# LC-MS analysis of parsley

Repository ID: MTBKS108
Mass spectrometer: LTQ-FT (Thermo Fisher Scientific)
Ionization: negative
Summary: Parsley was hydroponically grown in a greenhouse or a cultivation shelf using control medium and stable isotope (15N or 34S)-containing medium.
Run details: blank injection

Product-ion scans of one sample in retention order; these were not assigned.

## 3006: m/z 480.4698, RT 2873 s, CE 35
218.7765 = 1888
286.3443 = 2231
320.2196 = 968
330.9000 = 3986
384.3716 = 2724
385.3286 = 2873
400.1495 = 1922
406.2810 = 1492
408.0885 = 2335
413.0222 = 1176
417.9736 = 2228
433.9734 = 9999
434.9068 = 6376
435.8676 = 1072
436.9306 = 6474
457.0979 = 1387
459.8416 = 2019
461.9251 = 5434
462.7701 = 3452

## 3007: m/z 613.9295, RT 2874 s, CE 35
343.1111 = 1549
350.1379 = 4741
514.2292 = 2461
529.9177 = 3069
541.3699 = 1849
546.1335 = 9999
546.9538 = 3217
567.9273 = 6908
578.2305 = 3069
595.0716 = 5961
596.1104 = 4272
599.3438 = 1399

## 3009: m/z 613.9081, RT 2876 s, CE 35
190.8381 = 3340
328.9937 = 2021
340.1431 = 2448
343.2320 = 2007
357.0487 = 1974
485.1699 = 1236
495.9225 = 1765
514.1566 = 1124
532.7180 = 2424
550.1566 = 2553
556.0994 = 2756
567.7698 = 9999
568.6779 = 2783
570.3377 = 2539
576.1634 = 2710
581.9873 = 3593
583.1531 = 3462
605.7502 = 2466

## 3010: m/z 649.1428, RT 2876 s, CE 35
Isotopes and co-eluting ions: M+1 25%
311.2453 = 2566
355.3204 = 1747
389.3253 = 690
449.0292 = 1367
495.2834 = 1725
524.9666 = 2490
543.2263 = 4199
555.5883 = 1893
584.7582 = 2269
602.3580 = 1442
603.1359 = 6367
605.3889 = 6215
621.7519 = 690
628.8027 = 4672
640.1494 = 9999
646.9081 = 701

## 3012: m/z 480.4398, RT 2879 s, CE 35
325.2328 = 1885
327.2487 = 2018
379.0426 = 3286
389.9684 = 7489
395.0343 = 2641
398.3665 = 2179
405.0345 = 3471
411.8106 = 4780
419.1117 = 3132
432.8425 = 2514
433.9242 = 9193
437.4282 = 6318
452.8729 = 2012
457.0285 = 7758
461.7320 = 9999
463.0340 = 6440
471.3983 = 4660

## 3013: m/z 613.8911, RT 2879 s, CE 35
355.2491 = 1921
371.4341 = 1929
434.1734 = 1360
445.2752 = 4907
456.1639 = 2871
461.9564 = 1548
473.4067 = 2746
486.2991 = 2484
522.7886 = 2447
524.8712 = 5468
545.8254 = 3059
566.1196 = 8490
569.3259 = 6122
590.1178 = 8485
590.8730 = 9838
594.1013 = 7968
595.4819 = 5156
596.8242 = 2336
606.7026 = 9999

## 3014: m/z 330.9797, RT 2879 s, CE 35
143.1061 = 589
159.1005 = 381
181.0760 = 818
193.1985 = 457
215.1584 = 392
229.1247 = 312
235.0822 = 393
244.1176 = 311
257.2468 = 415
267.2195 = 334
285.0305 = 9999
285.6958 = 393
287.2870 = 495
295.3560 = 830
296.8377 = 542
298.9672 = 312
311.0142 = 1588
313.1317 = 4953
315.1619 = 803

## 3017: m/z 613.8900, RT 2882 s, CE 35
361.2444 = 2546
444.2114 = 947
449.4731 = 1215
518.1721 = 1036
523.9157 = 528
538.6485 = 1197
561.2227 = 1222
565.5998 = 2457
568.9888 = 1813
591.1210 = 6694
592.9850 = 3466
593.9886 = 1980
595.8187 = 9999

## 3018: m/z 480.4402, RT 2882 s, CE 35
169.1213 = 2673
193.2346 = 793
219.0558 = 1305
253.0372 = 2235
280.9395 = 1550
331.1329 = 876
386.0302 = 1979
403.9946 = 2907
412.3298 = 1224
413.1323 = 4548
418.4569 = 1924
423.2744 = 1891
433.8316 = 2976
435.1385 = 3449
436.3131 = 2273
439.9114 = 965
453.8283 = 3513
460.9876 = 968
462.4950 = 9999
463.1553 = 3413
470.8738 = 1803

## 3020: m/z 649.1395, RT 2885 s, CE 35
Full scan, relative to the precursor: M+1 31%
222.8998 = 360
325.3272 = 1204
413.9977 = 659
416.4102 = 603
440.8550 = 572
549.8315 = 467
552.4172 = 1507
600.1052 = 2043
602.7935 = 1166
603.6716 = 332
605.1332 = 9999
605.8746 = 497
611.6161 = 332
617.0595 = 360
626.9494 = 1824
630.8378 = 441
631.7081 = 842
633.4767 = 387
638.4926 = 548

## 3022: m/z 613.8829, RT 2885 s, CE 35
412.2029 = 875
452.9957 = 1064
470.2435 = 1064
519.1594 = 2510
525.3898 = 1821
552.5538 = 1442
559.9908 = 1543
566.9972 = 2015
567.8181 = 9999
571.2286 = 1063
572.0118 = 2392
581.9204 = 1611
583.4692 = 4450
595.8617 = 7280
605.4739 = 2106
606.8807 = 1157

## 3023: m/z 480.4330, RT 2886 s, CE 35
219.0599 = 5976
232.0271 = 2912
288.8756 = 5234
307.0676 = 2406
325.1154 = 5590
360.3661 = 2402
390.9280 = 2071
392.0013 = 2749
393.1729 = 4416
394.3660 = 3589
395.1853 = 5449
407.3576 = 5268
413.0369 = 2402
433.8705 = 4943
435.7910 = 5449
436.9239 = 4755
443.6863 = 2411
444.3475 = 2033
461.2836 = 5947
461.9705 = 9999
463.2344 = 3767

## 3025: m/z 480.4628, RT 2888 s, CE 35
291.0601 = 1145
344.9654 = 2213
351.2249 = 1243
382.0439 = 1317
388.9099 = 3022
393.1172 = 1520
395.6905 = 2597
410.3972 = 1753
418.2487 = 1119
422.7217 = 9169
425.1841 = 2196
434.9449 = 6132
436.0000 = 4975
437.0900 = 3122
444.3187 = 3791
457.1530 = 2351
457.9821 = 3789
461.2373 = 3691
462.0547 = 9999
462.8827 = 2788

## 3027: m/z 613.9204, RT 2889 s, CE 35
275.0741 = 2392
317.0493 = 1742
382.0138 = 2143
545.1467 = 1603
567.3124 = 7983
568.5307 = 2512
569.6905 = 6601
575.7425 = 9999
582.9777 = 1511
586.7508 = 4069
590.9791 = 4616
595.6324 = 6572
596.2833 = 3845

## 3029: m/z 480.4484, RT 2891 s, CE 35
219.1624 = 2430
267.1601 = 966
280.9743 = 1183
306.2501 = 1913
329.1080 = 2275
339.1695 = 2276
353.1885 = 1184
357.1916 = 1256
382.4564 = 1473
390.7139 = 1528
392.0292 = 890
411.7402 = 1257
418.4171 = 1769
421.8788 = 1400
434.1485 = 3108
436.0905 = 2580
436.8386 = 1473
437.5084 = 892
444.3390 = 1479
450.4630 = 1163
453.2729 = 2644
463.3328 = 9999
470.7643 = 894

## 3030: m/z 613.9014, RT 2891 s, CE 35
271.1272 = 2323
351.4263 = 2171
387.2454 = 966
506.2325 = 966
512.3149 = 2690
551.0781 = 2348
567.5676 = 4938
577.9038 = 3005
581.0117 = 1401
595.2005 = 2445
596.2380 = 1568
599.1082 = 9999
604.4572 = 1656

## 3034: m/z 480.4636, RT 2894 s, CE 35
185.1520 = 573
218.9536 = 477
219.7533 = 669
281.1465 = 478
297.9839 = 573
365.9559 = 1870
370.1652 = 384
382.9355 = 891
390.8716 = 715
396.6506 = 759
401.8886 = 762
403.8806 = 855
412.1253 = 1570
412.7862 = 478
421.3387 = 858
434.3175 = 9472
435.0495 = 3232
436.2867 = 3293
437.1978 = 3073
442.1999 = 1838
444.1363 = 2529
462.0645 = 9999
462.6879 = 765
463.3028 = 1987
475.4587 = 937

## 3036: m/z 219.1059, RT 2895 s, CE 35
175.0843 = 504
201.1201 = 9999
202.9393 = 344

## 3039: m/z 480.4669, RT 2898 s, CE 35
162.8900 = 1981
168.8938 = 5214
269.1431 = 1699
278.1362 = 2049
331.2130 = 9359
334.9951 = 1131
380.4642 = 1857
390.2428 = 1417
390.9213 = 1793
412.3103 = 1863
416.0815 = 1131
418.8855 = 2514
420.3956 = 3232
434.1107 = 5444
435.1438 = 9999
435.8072 = 1499
437.1925 = 8022
440.1938 = 1770
442.0424 = 5029
448.0268 = 1041
449.7760 = 3281
452.0006 = 3315
460.4268 = 4223
461.2514 = 1040
462.0688 = 4423
462.9241 = 1323
470.8192 = 2389
471.9087 = 6220

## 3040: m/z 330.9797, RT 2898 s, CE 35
186.9936 = 414
235.1304 = 1415
263.1350 = 330
267.3297 = 461
270.2606 = 362
272.9106 = 414
277.0835 = 350
285.0833 = 6401
286.2999 = 1002
287.1023 = 1894
295.3022 = 1122
299.2960 = 550
300.6734 = 712
303.9262 = 303
311.2386 = 398
313.2244 = 9999
315.0678 = 420

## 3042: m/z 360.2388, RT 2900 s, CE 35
155.9709 = 497
183.9858 = 929
208.2291 = 442
226.1539 = 651
259.3068 = 485
280.9377 = 391
296.2020 = 589
298.0650 = 469
300.0280 = 417
314.0853 = 5561
316.0757 = 469
332.1971 = 416
332.9308 = 546
340.2130 = 668
342.1190 = 9999
345.9347 = 312

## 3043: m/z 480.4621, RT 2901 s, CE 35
156.2034 = 1216
217.1183 = 1723
226.1870 = 1014
279.9127 = 1011
281.0717 = 1422
285.1660 = 3020
323.9513 = 2539
331.1757 = 3527
332.1036 = 3444
336.1381 = 1611
348.4110 = 3056
369.2658 = 1800
381.1612 = 1727
385.0597 = 912
386.3294 = 1013
388.1225 = 1929
406.2049 = 2744
422.8659 = 5771
433.2592 = 1525
434.2579 = 4733
435.1631 = 9999
436.1758 = 6879
443.8940 = 3464
445.3132 = 1855
460.7932 = 1114
461.7094 = 6962
463.1081 = 2527
471.4164 = 2440

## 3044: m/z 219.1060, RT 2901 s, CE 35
175.0766 = 791
201.0721 = 9999
203.1571 = 352

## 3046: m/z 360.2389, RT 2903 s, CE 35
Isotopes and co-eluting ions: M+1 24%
138.9401 = 460
143.9358 = 304
173.1524 = 334
184.2137 = 425
262.2634 = 465
265.3257 = 505
266.8101 = 420
307.1281 = 418
314.2682 = 5058
315.9393 = 3112
317.2074 = 425
342.1573 = 9999
343.1294 = 590

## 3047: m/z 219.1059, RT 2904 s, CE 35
174.9964 = 872
201.0513 = 9999

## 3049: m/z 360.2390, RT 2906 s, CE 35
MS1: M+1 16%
156.0525 = 745
158.0204 = 616
184.1609 = 1015
186.1973 = 685
214.1499 = 2636
217.0467 = 735
222.0890 = 975
224.1826 = 562
265.3113 = 384
272.1923 = 1076
275.8537 = 1182
280.2318 = 749
286.0104 = 817
289.3213 = 462
298.2363 = 436
300.9699 = 332
306.0959 = 312
314.1906 = 8979
316.1328 = 1452
317.3024 = 790
324.1341 = 632
340.2196 = 452
342.2853 = 9999
343.2959 = 358

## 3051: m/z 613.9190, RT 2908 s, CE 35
368.8637 = 1138
511.8481 = 1041
542.0463 = 942
548.2221 = 1040
552.1508 = 3540
553.5700 = 965
567.9944 = 1407
569.7513 = 3862
573.1053 = 3776
578.3572 = 1982
584.3425 = 3908
591.1425 = 9999
596.2487 = 2868

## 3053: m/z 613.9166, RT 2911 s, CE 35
293.0492 = 1121
392.7961 = 2993
466.1665 = 2763
493.1162 = 5624
493.9081 = 4357
531.0929 = 2519
535.9874 = 4253
550.9698 = 2005
564.4329 = 5766
567.3224 = 9999
567.9539 = 2272
569.2202 = 4951
569.9116 = 3486
574.1773 = 2617
576.3152 = 2636
584.2059 = 1963
584.9625 = 1498
597.0542 = 3093

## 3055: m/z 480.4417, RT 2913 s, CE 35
168.9095 = 1922
218.9572 = 1560
281.2081 = 2147
335.8446 = 704
369.4578 = 571
372.0587 = 862
382.2775 = 1372
409.3444 = 1795
412.8621 = 1081
422.0258 = 2732
433.9185 = 3144
435.0611 = 4480
437.2543 = 2946
444.2150 = 2649
461.9993 = 9999
462.7633 = 2590
463.5310 = 1661
466.9273 = 2514
472.0628 = 4375

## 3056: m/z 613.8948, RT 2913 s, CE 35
273.2772 = 1676
280.8464 = 2322
401.0564 = 6293
463.8806 = 3386
486.9928 = 6274
500.9633 = 1560
514.1136 = 2353
530.2534 = 1172
545.6940 = 1171
549.7568 = 1280
554.2516 = 3330
564.4266 = 2663
565.7485 = 1175
567.4404 = 2778
568.8013 = 3991
584.6497 = 2032
591.2255 = 1404
593.2416 = 3217
593.9238 = 5165
596.0437 = 2313
604.1521 = 9999

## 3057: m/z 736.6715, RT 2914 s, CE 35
523.7911 = 9999
615.2377 = 5414
690.2795 = 5478
691.2662 = 5634
692.5833 = 8744
698.4411 = 3811
707.3831 = 3210
717.0579 = 7221
718.1651 = 2541

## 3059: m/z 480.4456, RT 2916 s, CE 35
168.8254 = 3357
281.0282 = 903
323.1887 = 2225
349.9746 = 986
356.1401 = 903
360.2083 = 4023
361.3498 = 2217
366.2062 = 1483
396.9367 = 2883
409.3332 = 6821
412.2242 = 1704
413.1347 = 1649
417.7531 = 4028
419.1830 = 1544
419.8910 = 986
421.2451 = 2153
430.4940 = 1316
434.0428 = 4292
436.3857 = 7890
437.2012 = 2878
439.2907 = 5815
442.1926 = 958
445.2469 = 2250
452.3832 = 1645
461.6960 = 740
462.8544 = 9999

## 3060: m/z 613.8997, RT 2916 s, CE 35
387.3994 = 2450
402.1785 = 3366
533.1145 = 2470
540.1578 = 2353
567.2872 = 1402
568.0371 = 5898
569.5803 = 5229
570.3472 = 2829
580.7350 = 6181
583.1605 = 1433
595.2332 = 9999
596.0847 = 2118
597.5493 = 2109
599.5467 = 9877

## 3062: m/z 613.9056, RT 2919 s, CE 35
375.2645 = 8642
382.3440 = 2066
383.4088 = 3108
509.0413 = 3383
551.9332 = 7743
556.0995 = 1369
559.3117 = 6030
567.1303 = 4274
568.1191 = 9413
576.1611 = 5737
591.6865 = 9999
595.6931 = 5810
599.8670 = 2236
603.5800 = 5161

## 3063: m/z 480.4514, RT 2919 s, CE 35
231.0062 = 3418
281.0425 = 825
290.1424 = 901
291.9456 = 1433
292.9352 = 1576
321.1628 = 1367
333.1290 = 950
355.2353 = 2270
361.8372 = 828
367.7195 = 3540
378.2953 = 1484
379.3673 = 1128
385.0927 = 1137
401.2306 = 1130
409.2638 = 2483
411.0289 = 2176
418.5142 = 752
422.0317 = 4065
423.2602 = 1565
434.0353 = 5390
435.3308 = 4707
435.9978 = 7148
437.0639 = 902
441.2638 = 879
442.0337 = 1204
448.2868 = 1204
461.9850 = 5024
463.3459 = 9999

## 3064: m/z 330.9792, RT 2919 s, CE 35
168.9102 = 437
176.1627 = 323
193.0380 = 552
203.1679 = 353
227.1493 = 576
232.9346 = 517
235.1301 = 676
258.2621 = 744
262.9331 = 371
273.1455 = 1640
285.0456 = 9999
287.1009 = 1891
290.9399 = 449
295.2592 = 650
303.1907 = 436
310.8205 = 444
312.1930 = 1225
313.2516 = 5434

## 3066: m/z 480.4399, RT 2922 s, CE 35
224.9020 = 4194
258.2544 = 1603
280.9740 = 1549
305.2096 = 1033
313.3469 = 4523
404.9086 = 1130
408.6549 = 1321
412.3286 = 2085
413.0944 = 4809
419.1818 = 3093
434.4775 = 2524
435.0852 = 1225
436.1003 = 6967
437.2224 = 4987
440.9666 = 4416
444.3574 = 9794
448.2071 = 1889
450.2754 = 1384
460.0342 = 1128
462.1554 = 6337
463.2335 = 9999
465.2632 = 1605

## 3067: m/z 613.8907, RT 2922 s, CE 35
327.1526 = 4233
404.3390 = 3388
452.1816 = 4191
471.5365 = 1184
478.1017 = 1783
503.4711 = 2583
522.0427 = 3779
555.7394 = 5810
567.7116 = 1987
569.9056 = 3220
570.9717 = 9999
576.3662 = 2580
577.9148 = 2373
596.0137 = 6440

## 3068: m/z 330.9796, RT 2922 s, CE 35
198.8666 = 765
235.1406 = 362
267.2047 = 499
268.3054 = 419
271.3154 = 471
285.0688 = 7211
286.0852 = 666
287.0236 = 2619
295.2151 = 1717
313.1092 = 9999
327.3019 = 460

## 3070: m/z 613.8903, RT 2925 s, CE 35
441.0241 = 3247
470.4689 = 1428
540.5200 = 1496
545.6905 = 1982
560.1954 = 1339
565.4265 = 2207
567.1483 = 1338
568.0243 = 3191
571.9746 = 1554
593.9354 = 9809
595.9401 = 9999
605.3987 = 1168

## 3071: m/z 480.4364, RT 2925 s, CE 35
209.9942 = 1460
212.2267 = 2226
264.8752 = 1230
280.9460 = 1587
331.1823 = 967
361.3517 = 2206
366.1906 = 3081
377.1284 = 2290
383.7012 = 3130
385.8654 = 1799
400.0230 = 842
401.1785 = 1063
408.0857 = 2658
409.7531 = 2619
413.0918 = 1697
422.9295 = 1377
434.0446 = 4062
435.1201 = 9999
436.5298 = 1374
437.3882 = 1571
444.2308 = 1399
460.2716 = 3386
461.9760 = 8383
463.0625 = 4758

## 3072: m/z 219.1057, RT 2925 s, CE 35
175.0870 = 895
201.0446 = 9999

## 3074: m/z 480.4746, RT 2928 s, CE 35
231.1136 = 1673
281.0332 = 1843
324.0576 = 838
331.3749 = 5507
373.8304 = 2617
379.0755 = 1254
384.1731 = 2514
390.9507 = 1001
395.7434 = 4597
406.3579 = 1897
415.0013 = 1002
417.4976 = 4704
421.7771 = 2235
434.1315 = 9999
435.0547 = 916
436.7930 = 4255
437.4720 = 2253
439.0659 = 1101
444.1882 = 8915
460.1607 = 1100
461.8768 = 498
462.9887 = 2390
471.9609 = 1650

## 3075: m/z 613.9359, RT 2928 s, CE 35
275.1454 = 2489
332.3544 = 2272
357.1662 = 915
461.3876 = 1838
467.2770 = 1262
499.8927 = 3474
510.1727 = 1725
513.2578 = 1148
523.9841 = 1037
535.8707 = 2491
546.1680 = 3454
547.7499 = 3108
549.6396 = 1146
556.6959 = 2416
568.0164 = 3571
569.5930 = 2071
589.7889 = 1378
592.5703 = 8183
595.5040 = 9999
596.1083 = 1310

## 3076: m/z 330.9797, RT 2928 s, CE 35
100.0473 = 518
168.9557 = 402
215.0304 = 676
235.0138 = 569
243.1759 = 1163
269.1797 = 1389
271.2777 = 1672
285.1509 = 9999
287.1266 = 1694
289.0066 = 815
295.3012 = 1082
311.0455 = 465
313.3214 = 9491
317.1004 = 329

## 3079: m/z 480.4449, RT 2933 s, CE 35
234.2094 = 3354
280.9039 = 3486
331.2137 = 3200
333.1761 = 2452
348.1875 = 1269
365.9883 = 996
379.9876 = 1269
383.8628 = 1086
397.7512 = 2210
406.6746 = 1450
412.0280 = 1986
413.2686 = 995
423.2560 = 1905
434.0917 = 9594
435.2193 = 4250
441.0341 = 904
450.7526 = 5034
453.0976 = 1086
461.3743 = 2895
462.0229 = 3393
463.2094 = 9999
465.1209 = 994
467.1033 = 814
470.8492 = 1451
471.7868 = 906

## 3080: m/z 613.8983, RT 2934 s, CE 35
371.3806 = 4028
463.1492 = 4692
477.2817 = 1033
485.4995 = 1496
501.5675 = 1610
523.9294 = 2651
530.0823 = 3933
534.1162 = 918
540.9698 = 3322
550.1309 = 1376
557.0275 = 1610
562.1254 = 8139
567.0915 = 2971
568.0685 = 3376
569.6695 = 3105
576.4409 = 2534
577.3587 = 9999
582.6180 = 1147
593.3779 = 2607
595.1216 = 2644

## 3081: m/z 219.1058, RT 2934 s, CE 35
175.1048 = 888
201.0844 = 9999

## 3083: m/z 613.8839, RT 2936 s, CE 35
415.8602 = 1753
444.2321 = 2898
538.9709 = 2276
554.2364 = 1957
555.9304 = 1446
567.5193 = 9999
570.3533 = 3169
578.1227 = 1545
595.8220 = 8466
605.0402 = 3781

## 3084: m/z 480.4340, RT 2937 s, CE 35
169.1357 = 8612
218.9471 = 1708
231.2044 = 948
286.3405 = 1968
331.1949 = 1301
384.1306 = 2081
397.7398 = 1518
407.0371 = 1963
407.9257 = 1424
418.9445 = 760
422.4299 = 1329
423.2128 = 1797
426.7417 = 1715
434.0890 = 6777
435.1076 = 4646
436.1178 = 6406
442.3176 = 1428
444.1414 = 3496
449.7120 = 3293
454.9927 = 4318
457.6894 = 4243
460.7534 = 1616
462.1415 = 9999
463.3620 = 2534
471.2869 = 2057

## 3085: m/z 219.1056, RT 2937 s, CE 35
174.9833 = 503
201.0720 = 9999
